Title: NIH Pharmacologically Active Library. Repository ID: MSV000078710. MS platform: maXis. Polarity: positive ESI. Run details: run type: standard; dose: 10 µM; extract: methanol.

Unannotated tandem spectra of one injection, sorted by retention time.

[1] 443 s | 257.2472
91.0508[356], 107.0827[307], 115.9660[314], 145.9970[300], 158.0943[398],
163.1494[321], 171.1030[999], 171.1389[328], 176.1537[293], 184.1110[412],
224.1398[391], 244.1607[335], 245.1663[349], 255.1706[342]

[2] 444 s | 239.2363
98.9667[405], 107.0827[333], 115.9601[999], 131.0722[450], 156.0638[279],
178.0794[396], 183.0676[360], 184.0896[279], 197.1045[603], 198.1174[387],
209.1036[288], 219.0053[243], 223.1129[441], 224.1129[558]

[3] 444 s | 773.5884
203.1437[125], 204.1496[85], 219.1722[849], 220.1716[255], 220.2029[101],
221.1875[94], 291.1700[86], 303.1786[96], 453.2755[105], 496.2836[138],
531.2350[82], 771.4814[170], 771.5670[196], 773.5808[999]

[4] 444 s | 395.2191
98.9588[604], 145.0020[593], 152.9914[639], 157.9849[732], 167.0187[604],
170.9931[999], 186.9787[883], 196.9676[604], 209.0819[604], 311.1459[604],
313.1786[593], 319.2166[732], 340.3432[859], 360.3674[593]

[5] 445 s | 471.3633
97.1024[242], 105.0676[252], 174.0267[454], 250.0144[272], 250.0595[999],
300.9680[293], 305.9679[262], 306.1253[500], 307.1284[333], 348.2180[308],
362.1856[762], 418.2454[278], 451.2827[262], 471.3610[787]

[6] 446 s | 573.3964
129.0700[105], 161.1269[105], 174.9879[107], 184.8889[139], 188.1437[136],
204.1495[141], 262.1489[120], 263.1266[118], 299.1889[128], 357.2757[105],
395.8366[118], 496.2954[118], 571.8346[131], 573.3916[999]

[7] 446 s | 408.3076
97.0573[371], 108.0429[325], 122.1069[522], 137.0826[325], 164.1052[795],
178.1164[999], 192.1410[454], 193.0735[394], 206.1449[900], 206.1795[416],
224.1576[386], 249.1685[333], 250.1721[870], 310.2303[515]

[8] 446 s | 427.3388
122.1003[151], 144.0817[170], 179.8929[151], 186.0989[162], 260.8776[144],
275.1750[188], 291.2108[195], 303.1509[180], 362.2288[180], 369.2900[170],
403.2646[195], 411.2901[166], 425.3014[144], 427.3379[999]

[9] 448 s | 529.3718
124.1211[257], 184.8892[220], 217.1978[189], 261.1833[198], 271.1487[185],
283.1397[189], 303.2413[189], 345.1239[207], 387.2630[189], 455.3695[243],
472.3878[189], 487.3294[185], 491.3228[216], 529.3713[999]

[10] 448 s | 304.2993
91.0509[583], 106.0862[631], 120.0831[476], 139.8393[476], 158.0920[547],
171.0870[523], 202.1639[488], 212.2365[999], 216.1781[476], 231.1563[618],
232.1669[618], 246.1841[571], 293.1708[452], 302.2449[832]

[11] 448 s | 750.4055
193.1262[168], 333.0622[156], 347.0939[171], 407.1594[168], 654.3179[174],
655.2958[376], 693.3480[431], 694.3589[156], 695.3403[247], 696.3521[208],
709.3774[999], 710.3732[901], 711.3815[819], 712.3843[416]

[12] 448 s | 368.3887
124.9452[214], 144.0771[190], 149.1209[205], 152.1403[209], 176.1327[257],
184.1762[238], 186.1018[247], 238.2562[233], 242.1373[195], 256.2564[428],
298.1504[266], 312.3192[209], 346.7120[209], 368.3854[999]

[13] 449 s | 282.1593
70.0818[152], 119.0849[274], 120.0518[215], 123.0802[215], 135.0801[167],
154.0588[158], 164.1196[155], 181.0695[209], 182.9089[331], 183.0683[250],
195.1062[304], 226.0956[999], 227.0986[376], 282.1615[418]

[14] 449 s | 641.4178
148.0946[420], 203.0903[361], 205.1150[411], 217.1303[428], 219.1698[999],
220.1948[395], 237.1489[420], 312.3024[378], 333.1748[470], 403.1570[378],
408.2043[353], 458.2836[386], 610.4037[428], 639.4111[411]

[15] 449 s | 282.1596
105.0672[237], 107.0483[330], 115.9640[219], 119.0856[232], 120.0551[193],
154.0669[283], 163.1102[206], 181.0767[221], 183.0716[252], 184.0601[198],
197.1186[240], 210.1305[214], 226.0952[999], 227.1008[216]

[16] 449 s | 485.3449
44.9607[251], 137.1340[306], 158.1020[184], 173.0940[215], 174.9670[188],
231.2216[227], 332.3288[219], 346.1304[227], 408.8077[215], 409.0049[200],
447.2552[212], 482.2387[282], 483.3556[368], 485.3427[999]

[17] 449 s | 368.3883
89.9659[244], 130.1561[337], 157.1474[255], 158.8286[261], 186.0897[244],
186.1290[310], 190.1613[299], 194.0206[293], 200.2030[375], 204.9953[272],
207.2069[272], 256.2563[244], 268.0472[266], 368.3835[999]

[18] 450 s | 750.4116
126.0645[131], 169.1814[122], 175.0434[117], 333.0573[124], 411.2097[119],
631.1971[122], 653.3081[159], 693.3391[318], 694.3408[236], 695.3499[201],
709.3782[999], 710.3854[374], 711.3728[304], 712.3808[178]

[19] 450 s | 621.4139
76.0108[239], 121.0645[253], 122.0938[210], 146.0957[244], 183.1216[224],
204.1526[224], 305.8185[244], 337.2343[229], 339.2697[214], 358.3641[224],
368.8008[229], 619.3915[214], 619.5039[302], 621.4220[999]

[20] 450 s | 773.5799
117.0985[235], 156.1808[245], 203.1329[245], 219.1723[999], 220.1757[245],
295.2704[235], 303.1927[250], 320.2489[270], 469.2307[260], 515.3680[245],
605.4079[250], 771.3319[260], 771.4354[306], 773.5815[994]

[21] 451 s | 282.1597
104.0581[521], 112.8388[343], 119.0836[398], 123.0810[319], 181.0775[313],
183.0791[398], 183.1053[472], 184.0735[600], 184.1194[343], 196.1038[313],
197.0822[355], 211.1240[313], 224.1399[374], 226.0963[999]

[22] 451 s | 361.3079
123.1097[410], 139.9876[390], 148.9678[430], 149.0257[999], 150.0289[440],
214.1548[370], 226.9527[400], 235.9793[559], 304.0528[440], 328.1582[430],
342.2272[460], 343.9268[440], 345.9320[390], 347.0604[370]

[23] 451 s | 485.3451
91.9228[283], 158.1220[197], 171.1104[211], 172.1064[264], 187.1486[211],
190.1723[207], 233.1474[211], 261.7883[211], 273.1812[197], 369.3628[221],
426.1805[202], 443.3322[230], 483.8029[197], 485.3399[999]

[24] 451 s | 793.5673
191.0269[165], 223.1338[173], 252.1465[152], 388.8444[160], 402.2741[233],
408.8196[177], 422.8218[160], 453.3753[173], 502.7891[152], 709.3832[169],
734.6691[152], 789.8606[201], 790.2018[189], 793.5628[999]

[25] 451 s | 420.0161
139.9877[160], 141.9873[109], 152.9998[99], 216.0212[419], 218.0164[114],
250.9888[999], 251.9929[165], 252.9840[720], 253.9897[120], 254.9808[106],
287.9534[221], 313.9519[119], 315.9514[119], 317.9515[175]

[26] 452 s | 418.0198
139.9877[142], 167.9820[95], 216.0189[187], 217.0243[74], 218.0180[99],
235.9795[152], 237.9760[159], 249.9796[170], 250.9882[999], 251.9856[174],
252.9856[469], 287.9521[92], 313.9549[67], 315.9454[101]

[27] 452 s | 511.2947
128.9593[193], 150.0849[210], 157.0749[232], 173.1262[236], 225.1421[214],
275.1145[501], 276.1333[210], 314.7903[206], 375.2116[189], 426.8051[300],
493.2037[201], 508.2889[193], 508.3406[356], 511.2947[999]

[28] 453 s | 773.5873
161.1295[261], 163.1174[323], 209.2143[251], 219.1711[999], 220.1751[594],
250.1718[271], 275.1750[236], 301.1442[246], 341.1711[266], 413.2704[318],
756.5055[292], 770.8670[353], 771.5557[318], 773.5794[758]

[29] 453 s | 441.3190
95.0830[166], 129.9875[187], 141.0706[253], 183.0891[166], 183.8953[195],
184.8872[228], 195.0588[211], 216.9835[182], 257.2000[203], 277.1397[220],
350.7260[170], 397.2517[265], 399.2616[166], 441.3195[999]

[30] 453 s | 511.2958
204.1297[118], 229.1462[197], 275.1142[245], 279.0416[103], 285.2769[108],
289.1798[113], 301.2893[139], 310.8230[115], 332.9820[110], 337.0988[115],
437.3426[110], 470.3002[110], 509.3600[108], 511.2938[999]

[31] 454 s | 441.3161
107.0827[331], 122.9706[358], 149.1329[324], 175.1486[338], 182.0644[297],
192.0984[331], 208.8632[270], 225.0167[364], 232.2031[290], 238.1090[351],
341.2336[304], 397.2398[283], 401.2845[277], 441.3107[999]

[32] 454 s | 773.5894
133.8509[153], 203.1430[199], 219.1711[692], 220.1758[415], 273.9744[141],
362.9261[147], 382.8842[153], 387.2430[147], 453.2837[147], 511.3555[153],
604.3745[160], 771.4901[226], 772.0003[147], 773.5852[999]

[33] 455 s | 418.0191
152.9970[999], 154.9931[364], 161.9695[206], 162.9604[393], 176.1274[187],
187.1486[191], 195.9860[382], 250.9897[290], 251.9904[320], 285.9592[915],
286.9656[272], 287.9575[636], 374.2716[217], 416.4160[191]

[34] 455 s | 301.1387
91.0547[220], 139.8817[261], 143.0849[275], 172.1076[215], 185.1120[247],
198.1449[257], 210.1021[220], 233.2173[234], 256.1652[261], 273.2009[238],
286.2122[999], 287.2199[596], 288.2094[325], 288.2318[234]

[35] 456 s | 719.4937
85.9471[642], 217.0775[642], 245.0761[642], 251.0353[599], 284.2963[556],
322.9581[571], 376.9217[585], 385.2455[742], 397.2638[970], 497.2646[999],
529.0126[571], 631.1420[714], 716.8192[614], 717.4203[614]

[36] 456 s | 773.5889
55.0808[100], 177.1405[102], 177.1670[118], 198.9813[105], 215.1638[124],
219.1732[999], 241.0668[118], 311.9295[100], 510.3285[105], 512.3674[146],
718.2747[107], 771.4368[126], 771.4750[133], 773.5870[319]

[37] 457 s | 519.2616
158.9591[55], 208.8577[51], 251.1407[64], 257.0439[47], 321.2722[49],
345.1656[121], 346.1528[77], 383.1379[47], 479.2648[810], 480.2697[292],
503.2122[50], 510.5312[54], 517.4378[53], 519.2577[999]

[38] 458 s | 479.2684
78.0196[120], 154.8158[109], 179.0771[99], 183.0517[99], 234.0298[97],
235.9214[109], 251.0435[397], 252.0481[290], 253.0538[164], 283.1901[103],
308.1108[105], 333.9674[97], 364.1692[178], 479.2677[999]

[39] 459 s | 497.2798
109.1046[100], 111.1117[106], 135.1039[96], 149.1355[102], 169.1011[100],
323.2444[102], 385.1624[100], 441.2157[678], 442.2167[149], 452.3631[106],
453.2695[98], 495.2682[113], 495.3634[106], 497.2756[999]

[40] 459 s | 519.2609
138.8971[34], 175.1461[35], 222.1419[29], 228.0966[29], 251.1407[54],
319.1990[31], 320.8690[33], 323.7993[29], 338.7603[32], 342.3304[37],
396.3757[31], 449.2822[29], 481.3468[29], 519.2560[999]

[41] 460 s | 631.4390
137.1363[183], 154.9915[192], 214.9128[157], 216.1372[139], 217.1362[148],
225.0378[145], 331.2919[136], 397.2679[139], 433.9281[136], 628.7442[186],
629.0836[174], 629.4864[209], 629.9026[177], 631.4365[999]

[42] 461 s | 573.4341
150.1289[283], 235.0539[283], 241.1472[258], 250.1877[330], 313.1964[288],
334.6951[237], 349.1624[273], 385.2093[247], 532.3370[252], 535.3876[252],
571.3705[309], 571.4103[288], 571.4954[319], 573.4310[999]

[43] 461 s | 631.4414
121.0644[872], 164.1069[729], 184.8873[698], 245.8869[666], 250.1846[999],
267.9951[840], 279.1050[777], 335.1468[761], 354.2688[666], 373.1003[809],
436.7188[729], 569.5433[714], 629.5551[999], 629.9276[983]

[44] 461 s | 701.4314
71.0482[244], 108.0841[283], 160.0828[278], 187.0751[244], 196.1529[263],
359.2539[283], 497.3767[263], 501.4155[273], 554.1116[268], 589.3009[333],
631.4071[268], 645.3647[999], 646.3734[527], 699.4798[323]

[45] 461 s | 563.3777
145.1014[156], 212.0744[147], 226.9468[156], 263.2008[147], 272.1820[180],
289.3019[165], 395.3263[153], 482.2719[150], 519.2509[260], 525.4114[208],
526.3071[440], 561.3748[333], 561.4017[159], 563.3733[999]

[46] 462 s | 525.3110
52.9495[225], 105.0697[204], 107.0849[196], 109.0983[196], 123.1230[238],
125.0497[255], 144.0986[200], 184.8888[285], 213.1627[200], 275.1157[769],
276.1188[268], 316.0774[234], 475.1344[255], 525.3103[999]

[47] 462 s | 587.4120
158.1095[101], 188.0128[124], 224.1697[116], 251.0543[110], 283.2770[101],
302.7216[110], 401.3047[105], 519.2576[381], 520.2600[150], 521.2726[225],
541.3992[166], 545.3615[107], 547.3974[118], 587.4066[999]

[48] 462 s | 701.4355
145.1206[246], 197.1047[306], 228.1471[316], 396.3203[241], 545.2453[266],
589.3030[331], 636.2980[296], 639.4852[251], 645.3717[999], 646.3751[417],
647.3677[331], 657.4440[296], 674.7695[241], 699.4927[341]

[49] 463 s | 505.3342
127.0767[350], 208.7972[343], 235.0521[820], 237.0477[403], 287.2404[358],
291.1111[574], 347.1731[999], 347.1982[432], 391.2084[663], 422.2164[365],
437.2223[358], 503.3936[388], 503.4276[410], 505.3337[969]

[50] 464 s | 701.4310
147.1151[264], 184.8900[335], 228.1446[299], 265.9656[259], 275.1157[243],
503.9100[249], 589.3086[350], 590.3085[320], 626.8988[269], 644.3724[284],
645.3636[999], 646.3696[558], 657.4182[269], 701.4265[609]

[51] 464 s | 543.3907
123.1186[849], 133.0302[899], 136.0778[865], 188.1138[799], 191.0929[816],
231.1428[949], 273.2272[849], 298.2740[949], 453.3795[799], 505.3497[749],
523.3466[849], 538.8456[999], 541.4305[832], 541.4618[865]

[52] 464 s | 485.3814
95.0850[867], 137.1479[720], 158.0969[646], 171.0166[720], 173.0948[661],
205.1862[999], 221.1314[720], 289.2984[691], 293.6889[661], 339.3172[661],
362.7444[735], 405.3339[778], 429.1977[764], 454.3251[661]

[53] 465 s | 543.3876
146.0692[164], 167.0908[164], 169.1503[127], 179.1809[142], 236.1598[133],
289.2037[148], 327.6789[145], 372.8252[136], 498.2604[145], 510.4499[164],
519.3246[176], 525.4387[136], 541.4324[179], 543.3853[999]

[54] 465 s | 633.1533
151.0423[177], 223.0657[167], 269.0052[177], 283.0545[180], 299.0600[167],
304.0597[190], 356.0575[244], 357.0640[384], 447.2930[170], 468.7694[194],
478.4243[180], 593.4493[204], 631.4030[852], 633.1478[999]

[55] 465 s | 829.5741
175.0881[297], 519.2555[328], 519.2921[256], 688.4229[318], 717.4279[282],
727.5026[318], 752.5038[282], 754.4947[277], 755.5022[999], 756.5056[348],
757.4996[333], 773.5053[297], 811.5668[261], 829.5617[692]

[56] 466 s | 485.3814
106.0738[386], 107.0848[282], 127.0206[313], 145.0990[306], 177.1962[325],
191.9634[306], 200.0806[337], 335.2233[288], 375.1617[349], 386.2608[300],
445.3041[294], 483.2909[447], 483.3637[484], 485.3781[999]

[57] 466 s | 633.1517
123.1009[149], 147.1176[143], 225.0433[209], 228.0636[143], 265.0316[160],
283.0671[193], 285.0150[165], 286.0085[215], 301.0625[300], 357.0638[308],
591.8502[165], 631.3981[418], 631.4463[369], 633.1487[999]

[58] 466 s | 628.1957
149.0445[183], 207.0300[414], 223.0632[705], 224.0631[240], 225.0450[465],
227.0266[217], 266.9996[594], 281.0479[611], 285.0082[288], 299.0610[508],
300.0593[205], 355.0669[999], 356.0753[374], 357.0638[274]

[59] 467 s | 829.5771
499.9235[172], 519.2612[195], 537.3958[201], 577.4748[175], 687.4474[161],
716.4326[428], 717.4459[187], 755.4911[999], 756.5040[594], 757.5171[287],
774.4858[198], 785.5872[207], 826.8743[164], 829.5756[233]

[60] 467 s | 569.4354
137.0897[351], 158.1035[413], 265.9624[331], 284.2929[317], 307.2053[317],
333.1638[400], 359.3576[338], 363.2611[538], 392.1705[407], 400.2288[310],
566.4424[413], 567.3680[999], 567.5747[324], 569.4329[896]
